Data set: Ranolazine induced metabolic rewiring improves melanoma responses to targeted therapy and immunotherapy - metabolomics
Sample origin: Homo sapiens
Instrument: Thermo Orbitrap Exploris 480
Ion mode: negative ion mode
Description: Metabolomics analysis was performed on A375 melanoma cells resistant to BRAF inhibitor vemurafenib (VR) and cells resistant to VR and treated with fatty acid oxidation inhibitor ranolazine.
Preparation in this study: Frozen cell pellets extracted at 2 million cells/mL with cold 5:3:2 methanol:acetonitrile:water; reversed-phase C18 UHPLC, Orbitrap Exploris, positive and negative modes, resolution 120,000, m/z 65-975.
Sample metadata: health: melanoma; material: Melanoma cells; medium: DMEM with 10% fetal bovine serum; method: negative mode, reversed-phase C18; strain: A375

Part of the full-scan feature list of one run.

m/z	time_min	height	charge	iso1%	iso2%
397.150	1.79	6.8e4	-	-	-
371.135	1.79	5.5e4	-	-	-
243.124	1.80	6.3e5	-	-	-
251.969	1.80	4.7e5	-	-	-
275.150	1.80	4.2e5	-	-	-
213.113	1.80	3.7e5	1	11	-
333.092	1.80	3.6e5	-	-	-
217.108	1.80	3.6e5	-	-	-
255.124	1.80	3.4e5	-	-	-
252.967	1.80	3.3e5	-	-	-
271.155	1.80	2.9e5	-	-	-
169.087	1.80	2.1e5	-	-	-
313.166	1.80	2.1e5	-	-	-
371.171	1.80	2.0e5	-	-	-
341.161	1.80	1.6e5	-	-	-
541.229	1.80	1.5e5	-	-	-
385.187	1.80	1.5e5	-	-	-
355.176	1.80	1.4e5	-	-	-
499.255	1.80	1.3e5	-	-	-
585.256	1.80	1.3e5	-	-	-
429.213	1.80	1.3e5	-	-	-
211.098	1.80	1.2e5	-	-	-
427.197	1.80	1.2e5	-	-	-
399.166	1.80	1.1e5	-	-	-
369.192	1.80	1.1e5	-	-	-
287.187	1.80	1.0e5	-	-	-
277.129	1.80	1.0e5	-	-	-
415.161	1.80	1.0e5	-	-	-
457.208	1.80	9.4e4	-	-	-
203.093	1.80	9.4e4	-	-	-
274.048	1.80	8.8e4	-	-	-
371.208	1.80	8.8e4	-	-	-
385.151	1.80	8.5e4	-	-	-
459.187	1.80	8.2e4	-	-	-
153.092	1.80	8.1e4	-	-	-
128.035	1.80	7.9e4	-	-	-
397.187	1.80	6.4e4	-	-	-
321.075	1.80	6.2e4	-	-	-
339.181	1.80	6.1e4	-	-	-
375.131	1.80	6.1e4	-	-	-
499.219	1.80	5.4e4	-	-	-
287.150	1.80	5.1e5	1	14	-
115.040	1.80	3.5e5	-	-	-
243.160	1.80	2.6e5	-	-	-
183.103	1.80	2.3e5	-	-	-
241.073	1.80	2.3e5	-	-	-
285.098	1.80	2.1e5	-	-	-
513.234	1.80	1.9e5	-	-	-
491.193	1.80	1.8e5	-	-	-
228.913	1.80	1.6e5	-	-	-
285.171	1.80	1.4e5	-	-	-
114.020	1.80	1.4e5	-	-	-
159.066	1.80	1.3e5	-	-	-
443.229	1.80	1.1e5	-	-	-
131.035	1.80	1.1e5	-	-	-
404.201	1.80	8.7e4	-	-	-
399.203	1.80	8.7e4	-	-	-
337.091	1.80	8.4e4	-	-	-
158.939	1.80	8.0e4	-	-	-
183.139	1.80	7.8e4	-	-	-
249.032	1.80	7.3e4	-	-	-
122.025	1.80	7.2e4	-	-	-
231.160	1.80	7.1e4	-	-	-
179.071	1.80	6.9e4	-	-	-
473.203	1.80	6.5e4	-	-	-
331.104	1.80	6.4e4	-	-	-
483.224	1.80	6.2e4	-	-	-
439.197	1.80	6.1e4	-	-	-
129.019	1.80	6.0e4	-	-	-
205.072	1.80	5.9e4	-	-	-
471.224	1.80	5.6e4	-	-	-
295.155	1.80	5.2e4	-	-	-
163.061	1.81	6.6e5	-	-	-
332.099	1.81	6.0e5	1	14	-
227.129	1.81	4.5e5	-	-	-
214.145	1.81	2.6e5	-	-	-
359.135	1.81	2.4e5	-	-	-
244.985	1.81	2.1e5	-	-	-
441.213	1.81	1.9e5	-	-	-
263.114	1.81	1.6e5	-	-	-
527.250	1.81	1.5e5	-	-	-
224.057	1.81	1.0e5	-	-	-
323.090	1.81	1.0e5	-	-	-
247.082	1.81	9.7e4	-	-	-
531.245	1.81	9.3e4	-	-	-
312.109	1.81	8.2e4	-	-	-
67.276	1.81	7.9e4	-	-	-
211.061	1.81	5.9e4	-	-	-
173.118	1.81	4.9e5	-	-	-
129.056	1.81	4.1e5	-	-	-
127.040	1.81	2.6e5	-	-	-
207.106	1.81	2.6e5	-	-	-
101.061	1.81	2.3e5	-	-	-
240.914	1.81	2.0e5	-	-	-
333.119	1.81	1.9e5	-	-	-
347.135	1.81	1.8e5	-	-	-
249.078	1.81	1.6e5	-	-	-
145.051	1.81	1.6e5	-	-	-
244.127	1.81	8.1e4	-	-	-
391.161	1.81	7.8e4	-	-	-
455.229	1.81	7.1e4	-	-	-
281.103	1.81	6.0e4	-	-	-
159.085	1.81	5.6e4	-	-	-
143.035	1.81	5.3e4	-	-	-
287.114	1.82	4.8e5	1	15	-
106.041	1.82	4.0e5	-	-	-
417.213	1.82	2.5e5	-	-	-
231.087	1.82	1.8e5	-	-	-
193.090	1.82	1.6e5	-	-	-
241.574	1.82	1.5e5	-	-	-
242.911	1.82	1.5e5	-	-	-
497.225	1.82	1.1e5	-	-	-
119.035	1.82	1.1e5	-	-	-
177.095	1.82	9.7e4	-	-	-
230.986	1.82	8.8e4	-	-	-
241.057	1.82	8.4e4	-	-	-
237.077	1.82	8.1e4	-	-	-
168.103	1.82	8.1e4	-	-	-
183.066	1.82	7.3e4	-	-	-
169.123	1.82	6.3e4	-	-	-
97.030	1.82	6.1e4	-	-	-
201.077	1.82	7.4e5	-	-	-
345.156	1.82	6.9e5	1	22	-
301.166	1.82	4.5e5	1	20	-
101.024	1.82	4.4e5	-	-	-
87.009	1.82	4.1e5	-	-	-
245.139	1.82	4.1e5	-	-	-
149.061	1.82	3.2e5	-	-	-
303.145	1.82	2.8e5	-	-	-
487.650	1.82	2.6e5	-	-	-
497.168	1.82	2.3e5	-	-	-
275.114	1.82	2.0e5	-	-	-
143.071	1.82	1.9e5	-	-	-
289.166	1.82	1.8e5	-	-	-
247.119	1.82	1.7e5	-	-	-
71.014	1.82	1.6e5	-	-	-
350.109	1.82	1.6e5	-	-	-
181.087	1.82	1.3e5	-	-	-
99.009	1.82	1.3e5	-	-	-
235.101	1.82	1.2e5	-	-	-
411.188	1.82	1.2e5	-	-	-
161.064	1.82	1.2e5	-	-	-
285.126	1.82	8.3e4	-	-	-
348.130	1.82	7.9e4	-	-	-
223.098	1.82	7.8e4	-	-	-
251.096	1.82	7.7e4	-	-	-
237.117	1.82	7.6e4	-	-	-
413.218	1.82	7.5e4	-	-	-
488.151	1.82	7.1e4	-	-	-
177.040	1.82	7.0e4	-	-	-
165.056	1.82	6.9e4	-	-	-
487.219	1.82	6.8e4	-	-	-
151.040	1.82	6.7e4	-	-	-
237.113	1.82	6.1e4	-	-	-
73.041	1.82	5.5e4	-	-	-
217.072	1.82	5.4e4	-	-	-
255.088	1.83	2.9e5	2	20	-
267.124	1.83	1.5e5	-	-	-
113.024	1.83	1.5e5	-	-	-
524.657	1.83	1.4e5	-	-	-
209.112	1.83	8.7e4	-	-	-
321.111	1.83	8.4e4	-	-	-
169.051	1.83	6.7e4	-	-	-
141.056	1.83	6.7e4	-	-	-
173.082	1.83	6.4e4	-	-	-
259.082	1.83	6.1e4	-	-	-
229.145	1.83	5.7e5	1	19	-
500.658	1.83	3.1e5	2	43	-
279.127	1.83	1.5e5	-	-	-
526.668	1.83	1.1e5	-	-	-
406.172	1.83	7.7e4	-	-	-
353.032	1.83	6.2e4	-	-	-
245.176	1.83	5.9e4	-	-	-
187.134	1.83	6.6e5	1	13	-
115.077	1.83	5.0e5	-	-	-
185.082	1.83	4.4e5	-	-	-
300.044	1.83	2.9e5	-	-	-
513.665	1.83	2.0e5	2	48	-
261.098	1.83	1.3e5	-	-	-
130.051	1.83	1.0e5	-	-	-
376.169	1.83	8.1e4	-	-	-
329.161	1.84	6.7e5	1	21	-
175.080	1.84	5.9e5	-	-	-
228.161	1.84	5.5e5	1	16	-
87.009	1.84	4.7e5	-	-	-
392.156	1.84	1.7e5	-	-	-
87.045	1.84	1.5e5	-	-	-
365.137	1.84	1.3e5	-	-	-
243.088	1.84	1.1e5	-	-	-
223.101	1.84	9.8e4	-	-	-
536.656	1.84	8.1e4	-	-	-
104.954	1.84	6.2e4	-	-	-
379.153	1.84	6.0e4	-	-	-
501.665	1.84	5.8e5	2	37	-
305.124	1.84	2.3e5	-	-	-
301.041	1.84	2.1e5	-	-	-
303.109	1.84	1.9e5	-	-	-
538.673	1.84	1.6e5	2	59	-
507.665	1.84	1.5e5	-	-	-
242.074	1.84	1.1e5	-	-	-
111.009	1.84	6.2e4	-	-	-
503.108	1.84	6.0e4	-	-	-
157.069	1.85	3.1e5	-	-	-
318.980	1.85	2.4e5	-	-	-
319.176	1.85	1.7e5	-	-	-
307.095	1.85	1.5e5	-	-	-
367.032	1.85	1.5e5	-	-	-
249.153	1.85	1.3e5	-	-	-
375.053	1.85	1.1e5	-	-	-
450.198	1.85	9.0e4	-	-	-
302.969	1.85	8.0e4	-	-	-
222.067	1.85	7.6e4	-	-	-
168.003	1.85	6.9e4	-	-	-
209.082	1.85	6.7e4	-	-	-
435.019	1.85	6.1e4	-	-	-
263.114	1.85	6.1e4	-	-	-
260.122	1.85	5.5e4	-	-	-
466.938	1.85	5.1e4	-	-	-
257.103	1.85	7.1e5	-	-	-
514.673	1.85	6.6e5	2	58	-
315.181	1.85	5.0e5	1	22	-
319.140	1.85	3.7e5	1	21	-
305.161	1.85	3.3e5	1	20	-
345.050	1.85	3.2e5	-	-	-
362.970	1.85	2.7e5	-	-	-
93.001	1.85	2.6e5	-	-	-
142.020	1.85	2.5e5	-	-	-
377.182	1.85	2.0e5	-	-	-
377.022	1.85	1.8e5	-	-	-
283.155	1.85	1.7e5	-	-	-
255.160	1.85	1.6e5	-	-	-
209.004	1.85	1.6e5	-	-	-
363.060	1.85	1.4e5	-	-	-
300.048	1.85	1.3e5	-	-	-
291.008	1.85	1.1e5	-	-	-
281.139	1.85	9.9e4	-	-	-
539.681	1.85	8.7e4	-	-	-
398.951	1.85	8.5e4	-	-	-
377.076	1.85	8.2e4	-	-	-
389.068	1.85	8.0e4	-	-	-
358.995	1.85	7.9e4	-	-	-
143.021	1.85	5.5e4	-	-	-
423.179	1.85	5.5e4	-	-	-
447.091	1.85	5.1e4	-	-	-
106.041	1.86	6.9e5	-	-	-
241.108	1.86	5.3e5	1	16	-
431.229	1.86	4.1e5	1	21	-
387.203	1.86	4.0e5	1	19	-
227.401	1.86	2.8e5	-	-	-
146.025	1.86	2.1e5	-	-	-
195.103	1.86	2.0e5	-	-	-
225.113	1.86	1.9e5	-	-	-
363.166	1.86	1.5e5	-	-	-
291.145	1.86	1.4e5	-	-	-
381.048	1.86	1.4e5	-	-	-
391.197	1.86	1.3e5	-	-	-
139.076	1.86	8.6e4	-	-	-
297.098	1.86	8.5e4	-	-	-
325.148	1.86	8.2e4	-	-	-
512.657	1.86	6.7e4	-	-	-
471.235	1.86	5.5e4	-	-	-
471.071	1.86	5.4e4	-	-	-
447.134	1.86	2.0e5	-	-	-
248.960	1.86	1.4e5	-	-	-
444.142	1.86	1.4e5	-	-	-
389.145	1.86	9.6e4	-	-	-
137.061	1.86	7.4e4	-	-	-
293.080	1.86	7.0e4	-	-	-
222.070	1.86	6.4e4	-	-	-
223.064	1.86	5.3e4	-	-	-
273.171	1.86	5.2e4	-	-	-
121.030	1.87	6.7e5	1	11	-
286.087	1.87	6.3e5	1	26	8
287.080	1.87	6.3e5	1	8	-
259.155	1.87	4.1e5	1	16	-
321.081	1.87	3.1e5	-	-	-
343.140	1.87	2.8e5	1	19	-
307.065	1.87	2.5e5	-	-	-
129.976	1.87	2.2e5	-	-	-
223.020	1.87	2.0e5	-	-	-
344.979	1.87	1.2e5	-	-	-
339.163	1.87	8.9e4	-	-	-
389.218	1.87	8.8e4	-	-	-
258.106	1.87	8.5e4	-	-	-
334.115	1.87	7.6e4	-	-	-
403.084	1.87	6.5e4	-	-	-
309.134	1.87	6.4e4	-	-	-
368.940	1.87	6.3e4	-	-	-
435.224	1.87	5.8e4	-	-	-
300.098	1.87	7.2e5	-	-	-
333.156	1.87	3.8e5	1	19	-
194.989	1.87	1.5e5	-	-	-
155.002	1.87	1.4e5	-	-	-
445.244	1.87	1.3e5	-	-	-
180.973	1.87	1.1e5	-	-	-
111.045	1.87	9.6e4	-	-	-
363.202	1.87	9.0e4	-	-	-
311.114	1.87	7.8e4	-	-	-
305.023	1.87	6.1e4	-	-	-
436.928	1.87	5.4e4	-	-	-
143.035	1.87	5.1e4	-	-	-
317.161	1.88	6.6e5	1	18	-
412.967	1.88	5.7e5	-	-	-
267.073	1.88	3.0e5	-	-	-
368.977	1.88	3.0e5	-	-	-
155.071	1.88	2.0e5	-	-	-
262.976	1.88	1.9e5	-	-	-
327.164	1.88	1.5e5	-	-	-
276.992	1.88	1.4e5	-	-	-
330.964	1.88	1.3e5	-	-	-
281.088	1.88	1.1e5	-	-	-
445.138	1.88	9.2e4	-	-	-
97.066	1.88	6.3e4	-	-	-
353.032	1.88	6.2e4	-	-	-
381.102	1.88	8.8e4	-	-	-
353.161	1.88	7.8e4	-	-	-
367.086	1.88	6.7e4	-	-	-
407.192	1.88	6.3e4	-	-	-
457.056	1.88	5.7e4	-	-	-
447.187	1.88	5.6e4	-	-	-
387.221	1.88	5.4e4	-	-	-
309.061	1.88	3.8e5	-	-	-
323.076	1.88	2.5e5	-	-	-
303.181	1.88	2.0e5	-	-	-
317.197	1.88	1.9e5	-	-	-
377.048	1.88	8.3e4	-	-	-
195.066	1.88	8.2e4	-	-	-
242.070	1.88	7.6e4	-	-	-
349.187	1.88	6.6e4	-	-	-
443.040	1.88	6.3e4	-	-	-
215.093	1.89	6.5e5	1	14	-
373.187	1.89	4.3e5	-	-	-
243.160	1.89	4.1e5	1	19	-
357.156	1.89	2.6e5	-	-	-
295.119	1.89	2.4e5	-	-	-
327.145	1.89	2.2e5	-	-	-
375.202	1.89	1.8e5	-	-	-
253.093	1.89	1.6e5	-	-	-
297.065	1.89	1.5e5	-	-	-
321.156	1.89	1.4e5	-	-	-
225.077	1.89	1.2e5	-	-	-
276.054	1.89	1.2e5	-	-	-
391.064	1.89	9.0e4	-	-	-
151.076	1.89	8.7e4	-	-	-
307.140	1.89	8.5e4	-	-	-
269.176	1.89	8.4e4	-	-	-
205.107	1.89	8.4e4	-	-	-
116.972	1.89	7.4e4	-	-	-
293.015	1.89	7.0e4	-	-	-
421.208	1.89	6.8e4	-	-	-
361.062	1.89	6.8e4	-	-	-
427.197	1.89	6.4e4	-	-	-
436.182	1.89	5.9e4	-	-	-
299.113	1.89	3.5e5	-	-	-
387.166	1.89	2.4e5	-	-	-
182.989	1.89	2.0e5	-	-	-
73.030	1.89	2.0e5	-	-	-
339.145	1.89	1.2e5	-	-	-
286.202	1.89	7.8e4	-	-	-
290.197	1.89	7.6e4	-	-	-
379.197	1.89	6.6e4	-	-	-
355.195	1.89	6.6e4	-	-	-
313.129	1.90	5.4e5	1	15	-
302.073	1.90	2.7e5	-	-	-
253.108	1.90	2.6e5	-	-	-
341.179	1.90	1.2e5	-	-	-
213.186	1.90	1.2e5	-	-	-
339.003	1.90	1.1e5	-	-	-
209.118	1.90	6.8e4	-	-	-
375.239	1.90	5.6e4	-	-	-
297.134	1.90	2.0e5	-	-	-
194.906	1.90	1.6e5	-	-	-
369.155	1.90	1.0e5	-	-	-
304.213	1.90	9.9e4	-	-	-
295.137	1.90	8.9e4	-	-	-
288.953	1.90	5.2e4	-	-	-
161.100	1.91	5.1e5	-	-	-
165.041	1.91	3.1e5	-	-	-
361.150	1.91	2.0e5	-	-	-
135.045	1.91	1.4e5	-	-	-
283.137	1.91	1.2e5	-	-	-
433.244	1.91	8.8e4	-	-	-
235.098	1.91	7.8e4	-	-	-
151.040	1.91	7.4e4	-	-	-
281.103	1.91	7.0e4	-	-	-
434.167	1.91	6.3e4	-	-	-
283.119	1.91	6.9e5	1	17	-
301.129	1.91	6.7e5	1	19	-
283.104	1.91	6.0e5	-	-	-
534.985	1.91	2.7e5	-	-	-
99.045	1.91	2.0e5	-	-	-
347.171	1.91	1.9e5	-	-	-
506.990	1.91	1.3e5	-	-	-
403.234	1.91	1.0e5	-	-	-
329.233	1.91	9.3e4	-	-	-
225.062	1.91	8.3e4	-	-	-
213.056	1.91	7.8e4	-	-	-
193.087	1.91	7.3e4	-	-	-
365.182	1.91	6.4e4	-	-	-
269.249	1.91	5.2e4	-	-	-
